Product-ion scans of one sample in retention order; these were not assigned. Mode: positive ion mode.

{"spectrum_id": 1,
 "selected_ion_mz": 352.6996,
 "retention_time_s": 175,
 "peak_mz": [110.070, 113.067, 116.074, 126.055, 129.105, 136.062, 146.058, 158.093, 159.113, 161.071, 175.117, 176.122, 185.089, 202.109, 220.119, 259.138, 261.147, 276.163],
 "relInt": [466, 770, 722, 533, 454, 6714, 762, 730, 2363, 414, 521, 418, 403, 679, 10000, 501, 474, 1456]}

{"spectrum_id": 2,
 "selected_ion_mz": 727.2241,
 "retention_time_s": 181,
 "peak_mz": [83.045, 100.075, 100.113, 118.087, 126.090, 127.075, 144.101, 145.106],
 "relInt": [687, 4929, 2306, 853, 861, 800, 10000, 1449]}

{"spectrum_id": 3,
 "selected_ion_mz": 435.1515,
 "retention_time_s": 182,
 "peak_mz": [110.067, 130.088, 132.081, 138.068, 146.060, 152.032, 159.091, 160.085, 178.139, 184.046, 185.053, 186.031, 188.068, 189.077, 191.071, 192.073, 215.051, 275.097],
 "relInt": [853, 549, 1071, 529, 2281, 615, 2686, 641, 509, 516, 972, 688, 10000, 1270, 1256, 707, 536, 714]}

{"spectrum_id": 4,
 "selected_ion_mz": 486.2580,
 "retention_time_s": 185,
 "peak_mz": [116.075, 120.081, 136.078, 155.080, 157.099, 157.134, 177.054, 185.093, 185.127, 186.097, 186.133, 215.138, 216.141, 238.124, 257.120, 272.160, 302.175, 311.144],
 "relInt": [404, 645, 756, 404, 1617, 1181, 762, 1735, 1802, 429, 497, 10000, 933, 539, 717, 493, 1074, 745]}

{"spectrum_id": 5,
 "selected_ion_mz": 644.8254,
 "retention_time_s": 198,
 "peak_mz": [158.092, 181.051, 186.086, 186.122, 197.088, 214.119, 232.138, 285.161, 345.219, 383.153, 400.180, 413.127, 430.155, 501.232, 512.195, 529.231, 602.318, 611.277],
 "relInt": [1110, 1081, 1975, 1149, 1755, 10000, 2284, 2822, 934, 1130, 1711, 1007, 1482, 856, 1360, 1833, 2103, 846]}

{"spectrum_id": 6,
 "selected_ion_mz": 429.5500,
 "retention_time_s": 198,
 "peak_mz": [157.136, 173.126, 177.054, 185.163, 186.128, 187.143, 201.118, 213.130, 214.115, 215.137, 216.144, 232.136, 243.071, 244.087, 251.139, 311.156, 416.251],
 "relInt": [485, 481, 753, 1287, 551, 703, 522, 407, 707, 10000, 1196, 781, 502, 567, 407, 432, 448]}

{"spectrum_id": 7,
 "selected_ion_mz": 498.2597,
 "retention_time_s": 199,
 "peak_mz": [136.070, 148.056, 173.055, 177.056, 185.131, 193.084, 213.123, 214.123, 229.067, 229.154, 245.046, 247.081, 248.075, 275.069, 276.069, 293.142, 355.196, 412.152],
 "relInt": [1259, 745, 1243, 944, 898, 913, 10000, 1235, 683, 721, 921, 906, 783, 1604, 698, 752, 913, 821]}

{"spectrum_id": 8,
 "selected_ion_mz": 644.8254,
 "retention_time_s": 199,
 "peak_mz": [169.098, 175.120, 181.046, 186.088, 186.122, 197.093, 214.119, 232.141, 285.152, 286.160, 400.180, 416.251, 430.152, 501.238, 529.226, 530.227, 602.333, 628.301],
 "relInt": [2397, 1313, 1063, 1478, 1048, 2153, 10000, 5210, 3655, 912, 1665, 1299, 1622, 941, 2708, 1019, 948, 1034]}

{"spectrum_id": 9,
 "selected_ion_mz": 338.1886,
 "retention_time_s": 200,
 "peak_mz": [77.036, 107.048, 119.049, 132.078, 145.028, 146.061, 147.043, 175.040, 175.088, 176.039, 177.055, 178.055, 179.065, 207.066, 208.069, 209.075, 236.099, 259.087],
 "relInt": [601, 1089, 1918, 789, 3875, 505, 3743, 10000, 556, 692, 2729, 823, 573, 6982, 1135, 1152, 528, 499]}

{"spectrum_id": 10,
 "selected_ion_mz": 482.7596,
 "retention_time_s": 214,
 "peak_mz": [149.062, 177.054, 184.071, 187.144, 188.142, 209.079, 211.078, 215.138, 216.141, 220.097, 230.138, 234.115, 254.151, 276.156, 308.199, 322.209, 396.192, 425.208],
 "relInt": [1063, 2942, 845, 10000, 1033, 1455, 551, 4600, 706, 1490, 547, 969, 805, 581, 2285, 1411, 780, 1748]}

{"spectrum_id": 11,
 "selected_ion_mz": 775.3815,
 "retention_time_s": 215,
 "peak_mz": [147.111, 160.041, 169.092, 186.122, 187.127, 204.084, 207.063, 214.119, 215.114, 327.205, 328.210, 420.212, 430.143, 454.228, 456.244, 666.348, 772.372, 775.382],
 "relInt": [594, 833, 601, 7739, 1377, 745, 951, 10000, 1202, 3110, 839, 1283, 594, 876, 1990, 770, 983, 1195]}

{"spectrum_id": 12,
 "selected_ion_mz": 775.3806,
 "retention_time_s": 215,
 "peak_mz": [86.096, 141.099, 160.044, 186.123, 187.129, 214.118, 218.151, 263.140, 305.181, 313.099, 327.200, 420.203, 454.234, 456.213, 456.244, 513.285, 519.270, 775.377],
 "relInt": [945, 1011, 2632, 8198, 1133, 10000, 1215, 1149, 986, 1125, 4946, 3015, 1198, 929, 1418, 880, 1011, 1882]}

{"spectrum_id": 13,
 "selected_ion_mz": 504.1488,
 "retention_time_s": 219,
 "peak_mz": [132.064, 145.028, 159.119, 162.055, 163.061, 177.052, 189.067, 190.053, 208.059, 225.098, 229.155, 241.091, 245.094, 245.150, 251.141, 295.053, 299.144, 301.155],
 "relInt": [1924, 616, 489, 10000, 1897, 1227, 638, 1934, 1440, 675, 733, 537, 701, 1382, 1180, 505, 483, 494]}

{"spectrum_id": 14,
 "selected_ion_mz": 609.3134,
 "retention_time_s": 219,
 "peak_mz": [116.064, 120.081, 162.053, 177.056, 187.146, 188.091, 190.049, 206.101, 207.102, 215.148, 263.136, 265.154, 283.165, 293.147, 301.177, 319.187, 347.181, 367.082],
 "relInt": [1178, 1522, 1426, 730, 792, 820, 1082, 10000, 1301, 709, 3513, 1908, 854, 1026, 1880, 3643, 2349, 1377]}

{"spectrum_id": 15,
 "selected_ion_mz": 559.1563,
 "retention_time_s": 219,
 "peak_mz": [146.056, 162.055, 163.057, 177.051, 190.048, 191.050, 197.127, 208.057, 251.136, 269.150, 279.127, 287.162],
 "relInt": [650, 10000, 764, 939, 4097, 1067, 440, 1361, 604, 1061, 595, 665]}

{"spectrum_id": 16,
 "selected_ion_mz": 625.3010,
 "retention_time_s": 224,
 "peak_mz": [120.082, 177.056, 187.108, 222.101, 263.141, 274.116, 301.068, 335.179, 391.977, 413.972, 455.996, 476.000, 477.994, 540.005, 558.024, 622.029, 623.031],
 "relInt": [681, 544, 2422, 479, 521, 439, 496, 773, 437, 569, 402, 600, 866, 1614, 737, 10000, 2319]}

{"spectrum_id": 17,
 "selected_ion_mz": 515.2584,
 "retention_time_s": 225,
 "peak_mz": [104.054, 120.082, 159.090, 177.053, 203.112, 206.098, 207.111, 229.115, 239.135, 248.166, 251.120, 252.125, 263.138, 279.116, 288.136, 323.090, 350.154, 446.260],
 "relInt": [2673, 1499, 786, 538, 948, 2891, 824, 773, 790, 717, 10000, 1439, 1187, 2610, 897, 611, 888, 2588]}

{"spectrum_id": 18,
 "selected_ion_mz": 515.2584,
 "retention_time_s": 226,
 "peak_mz": [104.052, 120.082, 191.121, 199.104, 206.099, 219.111, 230.148, 248.158, 251.120, 252.126, 263.139, 279.114, 282.141, 306.147, 350.145, 428.245, 446.255, 447.262],
 "relInt": [1543, 1917, 1262, 681, 2333, 512, 759, 1703, 10000, 1151, 938, 4072, 594, 768, 645, 506, 3743, 723]}

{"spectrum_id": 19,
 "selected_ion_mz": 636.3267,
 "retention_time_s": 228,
 "peak_mz": [116.070, 218.101, 236.112, 251.138, 263.137, 265.153, 279.134, 293.148, 295.164, 297.144, 313.174, 323.158, 331.186, 341.169, 349.197, 359.181, 440.217, 470.228],
 "relInt": [1863, 1866, 2776, 1748, 10000, 3713, 3142, 3145, 5830, 1400, 5244, 4851, 3074, 2437, 1348, 1394, 1846, 1702]}

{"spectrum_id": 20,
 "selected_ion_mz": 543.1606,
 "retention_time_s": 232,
 "peak_mz": [146.060, 147.060, 162.052, 174.055, 175.057, 177.052, 190.050, 191.071, 192.065, 208.063, 246.074, 318.091, 394.282, 408.136, 540.321],
 "relInt": [10000, 1559, 1752, 4331, 1096, 562, 505, 806, 1888, 559, 570, 627, 502, 423, 434]}

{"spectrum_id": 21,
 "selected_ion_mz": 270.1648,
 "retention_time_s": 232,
 "peak_mz": [90.042, 91.056, 103.051, 112.115, 119.048, 120.051, 129.141, 132.058, 147.042, 148.051, 150.067, 151.072, 155.118, 163.076, 165.084, 191.070, 192.076, 248.122],
 "relInt": [535, 1191, 884, 1973, 4011, 757, 1010, 1094, 10000, 2177, 1365, 728, 1942, 3342, 1094, 5972, 956, 511]}

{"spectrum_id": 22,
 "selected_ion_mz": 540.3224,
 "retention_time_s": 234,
 "peak_mz": [120.084, 129.142, 146.061, 147.069, 174.052, 177.051, 190.052, 191.068, 192.066, 196.144, 213.123, 293.198, 318.107, 319.205, 360.231, 375.239, 523.294, 540.319],
 "relInt": [2160, 4662, 10000, 2261, 7844, 3280, 2962, 2861, 4980, 2040, 2441, 2180, 2080, 4882, 2781, 3481, 1981, 8005]}

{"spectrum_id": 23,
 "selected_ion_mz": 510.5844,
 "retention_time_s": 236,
 "peak_mz": [102.056, 136.074, 173.091, 175.119, 186.110, 201.088, 213.122, 214.121, 228.044, 229.046, 256.042, 257.048, 304.146, 331.069, 332.080, 417.248, 488.288, 489.286],
 "relInt": [1281, 4351, 1299, 1660, 1122, 1132, 10000, 2700, 2598, 2458, 1652, 1846, 1178, 1493, 3757, 1753, 2152, 1234]}

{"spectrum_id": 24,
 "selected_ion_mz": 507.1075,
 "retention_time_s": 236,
 "peak_mz": [115.088, 215.138, 228.046, 229.050, 252.110, 256.044, 274.055, 331.073, 416.268, 417.271, 504.279],
 "relInt": [458, 468, 10000, 1193, 424, 1991, 769, 1708, 757, 471, 461]}

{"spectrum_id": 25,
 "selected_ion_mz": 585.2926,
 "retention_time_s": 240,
 "peak_mz": [120.082, 122.058, 138.055, 139.057, 148.039, 162.054, 166.050, 167.055, 181.093, 184.075, 191.081, 251.138, 277.152, 295.165, 296.166, 297.156, 541.267, 585.293],
 "relInt": [1591, 681, 2307, 469, 549, 422, 10000, 822, 745, 604, 447, 590, 424, 2966, 546, 678, 780, 2278]}

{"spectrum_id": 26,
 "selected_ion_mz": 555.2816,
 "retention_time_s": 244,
 "peak_mz": [109.066, 115.058, 120.080, 130.063, 136.039, 137.040, 155.088, 162.056, 174.058, 181.062, 215.141, 221.130, 265.149, 266.157, 293.155, 311.173, 511.252, 555.278],
 "relInt": [913, 401, 704, 592, 10000, 1221, 471, 722, 447, 461, 1672, 447, 1580, 662, 704, 704, 695, 1137]}

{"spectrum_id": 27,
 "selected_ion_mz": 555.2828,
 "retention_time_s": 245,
 "peak_mz": [120.080, 136.041, 146.059, 147.043, 169.094, 187.110, 209.139, 221.130, 249.124, 265.151, 266.145, 266.178, 271.148, 273.140, 293.078, 331.146, 511.260, 555.284],
 "relInt": [932, 10000, 1034, 925, 660, 980, 612, 1129, 864, 1830, 830, 640, 939, 619, 578, 714, 1231, 1157]}

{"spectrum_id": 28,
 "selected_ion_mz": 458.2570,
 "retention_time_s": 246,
 "peak_mz": [142.027, 145.025, 159.090, 161.021, 177.054, 178.055, 185.163, 187.106, 208.063, 213.111, 213.158, 245.187, 251.141, 265.153, 266.157, 281.150, 299.138, 327.101],
 "relInt": [429, 1527, 737, 587, 10000, 1140, 1399, 1294, 639, 489, 613, 734, 673, 1252, 670, 1556, 421, 481]}

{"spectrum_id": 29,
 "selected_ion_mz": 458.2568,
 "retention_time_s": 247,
 "peak_mz": [132.101, 159.094, 162.053, 170.063, 177.053, 178.055, 185.161, 186.017, 187.106, 193.044, 213.160, 214.160, 231.141, 245.183, 265.149, 281.147, 297.107, 299.784],
 "relInt": [1346, 917, 984, 1175, 10000, 1289, 2340, 1251, 1022, 1442, 2551, 1328, 908, 2178, 2148, 1710, 955, 917]}

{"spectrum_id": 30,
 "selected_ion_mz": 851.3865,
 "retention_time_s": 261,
 "peak_mz": [147.040, 177.054, 178.064, 235.145, 265.153, 266.155, 291.130, 411.189, 412.193, 441.200, 442.207],
 "relInt": [444, 10000, 546, 2600, 8022, 1488, 1639, 3511, 1033, 5508, 1066]}

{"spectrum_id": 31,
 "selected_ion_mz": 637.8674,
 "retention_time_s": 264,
 "peak_mz": [136.075, 171.152, 199.145, 199.180, 200.177, 227.175, 228.175, 263.137, 265.131, 326.241, 327.242, 376.226, 390.235, 397.316, 404.237, 425.295, 489.308, 637.860],
 "relInt": [840, 1010, 1439, 4438, 1042, 10000, 840, 797, 490, 6719, 1038, 1226, 882, 821, 495, 821, 698, 618]}

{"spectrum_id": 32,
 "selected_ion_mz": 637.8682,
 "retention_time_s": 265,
 "peak_mz": [86.097, 136.075, 171.149, 199.145, 199.180, 200.182, 227.175, 228.178, 281.222, 312.227, 326.242, 327.245, 362.207, 397.313, 425.312, 426.315, 489.306, 588.380],
 "relInt": [641, 555, 716, 1279, 5913, 632, 10000, 1508, 555, 956, 5879, 1482, 579, 801, 1672, 540, 768, 762]}

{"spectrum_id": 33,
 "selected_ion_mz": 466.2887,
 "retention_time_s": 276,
 "peak_mz": [110.069, 126.024, 137.058, 156.072, 157.083, 159.118, 173.099, 177.056, 177.095, 185.128, 203.180, 207.067, 244.160, 293.183, 421.294, 464.240, 464.278, 466.292],
 "relInt": [1691, 947, 1093, 1100, 860, 955, 838, 823, 1953, 911, 911, 867, 940, 897, 1188, 1298, 1575, 10000]}

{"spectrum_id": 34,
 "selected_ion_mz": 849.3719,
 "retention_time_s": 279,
 "peak_mz": [146.061, 147.042, 177.053, 178.056, 282.177, 308.222, 323.095, 326.230, 411.191, 412.202, 413.272, 439.186, 440.190, 557.223, 585.222, 586.217, 587.231, 615.233],
 "relInt": [1438, 2208, 8237, 1581, 1525, 2471, 1660, 1486, 2605, 1636, 3130, 10000, 2136, 1930, 4910, 3201, 1350, 5098]}

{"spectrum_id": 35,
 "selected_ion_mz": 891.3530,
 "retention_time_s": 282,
 "peak_mz": [162.053, 177.054, 203.067, 208.061, 291.088, 291.133, 292.139, 303.138, 381.124, 382.136, 387.149, 397.127, 413.122, 415.137, 439.185, 579.186, 583.213, 873.344],
 "relInt": [1553, 10000, 1188, 1145, 954, 6079, 1327, 1084, 1024, 1180, 2515, 1517, 937, 1631, 1344, 1874, 1266, 876]}

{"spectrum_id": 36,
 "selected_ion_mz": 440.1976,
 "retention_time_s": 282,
 "peak_mz": [110.069, 117.035, 130.045, 145.026, 147.043, 165.089, 177.054, 177.124, 178.058, 248.133, 265.155, 292.200, 319.189, 323.093],
 "relInt": [437, 494, 515, 1826, 757, 500, 10000, 467, 817, 512, 1556, 491, 2030, 530]}

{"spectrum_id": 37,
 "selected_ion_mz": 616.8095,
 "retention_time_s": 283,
 "peak_mz": [147.044, 171.111, 177.053, 204.099, 205.101, 207.111, 235.107, 275.173, 334.176, 337.103, 438.243, 450.234, 451.245, 468.246, 469.255, 470.263, 614.282, 615.289],
 "relInt": [1758, 554, 711, 1111, 650, 746, 2686, 1177, 1382, 558, 715, 2576, 766, 10000, 2808, 691, 1241, 725]}

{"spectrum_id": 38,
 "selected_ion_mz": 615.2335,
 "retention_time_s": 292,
 "peak_mz": [145.026, 165.092, 175.119, 177.054, 178.060, 197.128, 201.052, 217.083, 228.108, 228.130, 245.074, 246.114, 256.063, 316.114, 341.219, 422.153, 439.181, 440.188],
 "relInt": [2235, 905, 740, 10000, 1125, 583, 854, 1514, 476, 528, 2473, 880, 865, 1759, 641, 788, 2510, 759]}

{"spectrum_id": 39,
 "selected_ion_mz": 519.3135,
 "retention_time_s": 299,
 "peak_mz": [105.071, 123.115, 129.101, 135.121, 147.080, 148.004, 173.130, 174.136, 177.056, 262.115, 281.195, 310.179, 321.252, 341.161, 411.234, 447.288, 448.297, 519.316],
 "relInt": [950, 983, 751, 784, 1024, 1362, 1321, 751, 1577, 826, 834, 884, 735, 908, 776, 10000, 1693, 7202]}

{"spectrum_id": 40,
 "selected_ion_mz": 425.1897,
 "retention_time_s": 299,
 "peak_mz": [116.073, 143.107, 145.029, 147.014, 147.044, 148.052, 149.064, 163.076, 177.053, 178.058, 206.152, 295.142, 307.093, 308.067, 318.210, 351.076, 382.209, 388.275],
 "relInt": [876, 740, 1285, 730, 6162, 896, 808, 711, 10000, 1772, 954, 789, 916, 1237, 711, 1140, 876, 759]}

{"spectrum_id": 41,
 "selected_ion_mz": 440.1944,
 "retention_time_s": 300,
 "peak_mz": [145.029, 177.054, 178.057, 337.232, 351.083],
 "relInt": [2610, 10000, 1255, 442, 817]}

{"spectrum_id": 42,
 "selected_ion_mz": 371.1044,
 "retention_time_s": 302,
 "peak_mz": [135.122, 147.111, 182.056, 182.074, 194.060, 200.202, 216.196, 228.046, 229.049, 256.042],
 "relInt": [428, 502, 603, 533, 594, 917, 886, 10000, 1769, 463]}

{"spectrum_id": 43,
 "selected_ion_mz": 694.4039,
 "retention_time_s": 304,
 "peak_mz": [165.092, 175.041, 185.090, 187.135, 215.138, 216.138, 262.145, 278.138, 302.170, 322.159, 346.201, 368.182, 417.205, 424.656, 480.274, 503.291, 520.261, 672.370],
 "relInt": [1054, 673, 709, 656, 10000, 699, 726, 709, 2612, 939, 1577, 806, 771, 673, 1001, 673, 1444, 664]}

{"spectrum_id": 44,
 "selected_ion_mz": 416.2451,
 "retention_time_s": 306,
 "peak_mz": [81.068, 86.005, 91.053, 107.084, 109.103, 115.060, 132.011, 146.029, 158.018, 167.071, 180.132, 184.117, 187.077, 211.148, 230.120, 232.115, 256.141, 302.146],
 "relInt": [848, 1260, 660, 1240, 854, 966, 8076, 833, 803, 757, 798, 2145, 4771, 691, 10000, 970, 742, 3022]}

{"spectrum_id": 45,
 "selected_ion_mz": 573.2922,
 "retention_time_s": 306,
 "peak_mz": [116.070, 120.080, 123.079, 147.042, 151.075, 154.052, 170.083, 172.098, 175.141, 239.137, 263.115, 263.139, 283.113, 283.164, 284.167, 311.120, 311.159, 312.160],
 "relInt": [1333, 453, 431, 468, 751, 914, 1548, 1310, 434, 1035, 529, 1461, 536, 10000, 1598, 412, 1957, 887]}

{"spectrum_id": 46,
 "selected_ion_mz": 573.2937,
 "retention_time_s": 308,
 "peak_mz": [97.103, 116.069, 120.080, 147.119, 170.077, 172.095, 187.077, 198.105, 209.159, 239.138, 263.137, 264.142, 283.163, 284.167, 311.165, 344.131, 384.096, 458.231],
 "relInt": [715, 1234, 795, 1019, 2546, 974, 778, 715, 751, 751, 1626, 956, 10000, 1215, 2056, 786, 688, 894]}

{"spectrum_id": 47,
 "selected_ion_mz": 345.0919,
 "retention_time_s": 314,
 "peak_mz": [58.990, 119.084, 121.099, 154.060, 167.071, 169.093, 176.976, 182.057, 192.074, 194.060, 205.069, 220.200, 228.047, 229.048, 235.203],
 "relInt": [507, 500, 409, 416, 533, 461, 416, 884, 422, 1578, 552, 409, 10000, 1611, 409]}

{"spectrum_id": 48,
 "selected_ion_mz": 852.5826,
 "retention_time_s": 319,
 "peak_mz": [229.153, 246.142, 359.225, 361.284, 362.292, 365.313, 379.294, 380.298, 381.293],
 "relInt": [528, 507, 457, 6167, 1475, 885, 10000, 3250, 494]}

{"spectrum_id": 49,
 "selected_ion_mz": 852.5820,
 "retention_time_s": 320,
 "peak_mz": [147.048, 177.056, 229.154, 290.209, 361.286, 362.286, 365.310, 379.295, 380.299, 381.296, 496.275],
 "relInt": [459, 1050, 518, 456, 4656, 837, 1121, 10000, 2888, 514, 533]}

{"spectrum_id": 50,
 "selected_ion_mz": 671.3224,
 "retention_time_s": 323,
 "peak_mz": [133.085, 147.050, 159.080, 166.095, 204.131, 208.062, 209.073, 224.146, 234.158, 246.146, 263.139, 309.216, 333.266, 435.268, 493.313, 494.357, 495.352, 653.344],
 "relInt": [1651, 1939, 2180, 1498, 2333, 1519, 1519, 1519, 1651, 1739, 1519, 1651, 1783, 1762, 1541, 10000, 7864, 2159]}

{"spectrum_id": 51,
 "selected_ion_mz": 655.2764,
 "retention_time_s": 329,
 "peak_mz": [130.046, 133.103, 141.018, 163.109, 165.087, 178.094, 199.165, 401.240, 427.356, 462.240, 479.278, 481.309, 482.372, 516.173, 596.258, 619.399, 653.319, 655.277],
 "relInt": [323, 338, 579, 328, 714, 352, 444, 362, 598, 516, 984, 328, 506, 333, 434, 338, 333, 10000]}

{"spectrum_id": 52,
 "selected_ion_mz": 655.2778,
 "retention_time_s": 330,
 "peak_mz": [126.058, 141.016, 145.099, 147.111, 151.079, 162.059, 165.088, 175.112, 177.093, 177.126, 214.018, 295.149, 322.185, 461.268, 463.280, 482.213, 653.352, 655.276],
 "relInt": [714, 623, 606, 1022, 822, 656, 2267, 581, 698, 673, 598, 939, 648, 2010, 814, 631, 831, 10000]}

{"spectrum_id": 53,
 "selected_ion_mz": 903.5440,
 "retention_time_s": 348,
 "peak_mz": [339.174, 589.301, 590.241, 590.306, 591.264, 591.307],
 "relInt": [453, 10000, 579, 4077, 482, 1458]}

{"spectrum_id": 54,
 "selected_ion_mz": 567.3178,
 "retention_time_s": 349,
 "peak_mz": [116.070, 148.006, 151.075, 159.119, 167.070, 176.077, 191.106, 195.134, 198.090, 199.099, 201.157, 226.086, 227.090, 264.141, 309.199, 321.160, 339.166, 461.783],
 "relInt": [684, 953, 2098, 730, 1276, 684, 1415, 699, 7158, 1053, 623, 10000, 2045, 630, 699, 661, 1537, 684]}

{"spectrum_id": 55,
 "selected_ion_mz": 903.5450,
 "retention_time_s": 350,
 "peak_mz": [84.082, 183.149, 209.085, 234.143, 234.176, 244.098, 277.214, 299.196, 333.155, 417.325, 422.261, 479.264, 589.298, 590.307, 591.310, 592.381, 597.310],
 "relInt": [696, 553, 592, 544, 611, 573, 630, 630, 639, 706, 677, 620, 10000, 2375, 1021, 544, 620]}

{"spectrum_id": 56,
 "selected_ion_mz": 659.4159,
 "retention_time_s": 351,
 "peak_mz": [120.063, 136.117, 173.093, 220.085, 247.169, 252.096, 265.158, 291.124, 293.204, 413.216, 417.327, 423.357, 481.329, 483.291, 613.281, 657.319, 657.391, 659.416],
 "relInt": [601, 610, 567, 559, 695, 559, 601, 610, 643, 550, 1041, 576, 1693, 559, 635, 593, 711, 10000]}

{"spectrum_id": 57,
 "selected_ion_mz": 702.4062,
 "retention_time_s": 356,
 "peak_mz": [229.158, 287.174, 333.180, 334.180, 446.275, 474.258, 587.338],
 "relInt": [602, 655, 10000, 1710, 403, 1170, 401]}

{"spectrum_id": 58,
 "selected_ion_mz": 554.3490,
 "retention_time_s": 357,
 "peak_mz": [107.086, 110.104, 123.049, 123.076, 134.091, 141.021, 151.075, 152.080, 165.081, 175.070, 175.111, 177.056, 191.104, 203.144, 247.094, 359.256, 360.277, 427.284],
 "relInt": [524, 500, 457, 543, 469, 543, 10000, 1042, 701, 842, 665, 701, 2939, 457, 1116, 1238, 579, 475]}

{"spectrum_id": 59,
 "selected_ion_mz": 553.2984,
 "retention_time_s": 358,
 "peak_mz": [151.076, 152.082, 175.076, 176.079, 177.095, 191.105, 205.122, 217.090, 218.088, 221.198, 229.091, 243.077, 247.099, 291.082, 359.263, 442.274],
 "relInt": [10000, 992, 2942, 581, 486, 4280, 841, 2107, 520, 402, 468, 402, 1294, 718, 614, 458]}

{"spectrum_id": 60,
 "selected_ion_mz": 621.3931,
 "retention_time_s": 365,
 "peak_mz": [97.063, 151.077, 165.092, 205.124, 329.961, 351.959, 393.967, 413.967, 415.969, 427.354, 445.362, 455.984, 457.983, 475.995, 477.993, 540.004, 541.008, 558.016],
 "relInt": [1031, 3120, 2496, 971, 1027, 1138, 1409, 1042, 1460, 1278, 2502, 1615, 1006, 1918, 4368, 10000, 1198, 3025]}

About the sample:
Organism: Mus musculus
Mass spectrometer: maXis
Sample: material: feces; health: healthy; extract: methanol-water (7:3); background: antibiotic treated (ampicillin, vancomycin, neomycin, metronidazole); treatment: gavage of Tyrosocholic acid; method: C18 reverse phase, ESI positive, maXis Impact HD
Study: Antibiotic Mice All Tissue
Tags: Antibiotics, Bile Acids, Mice tissue
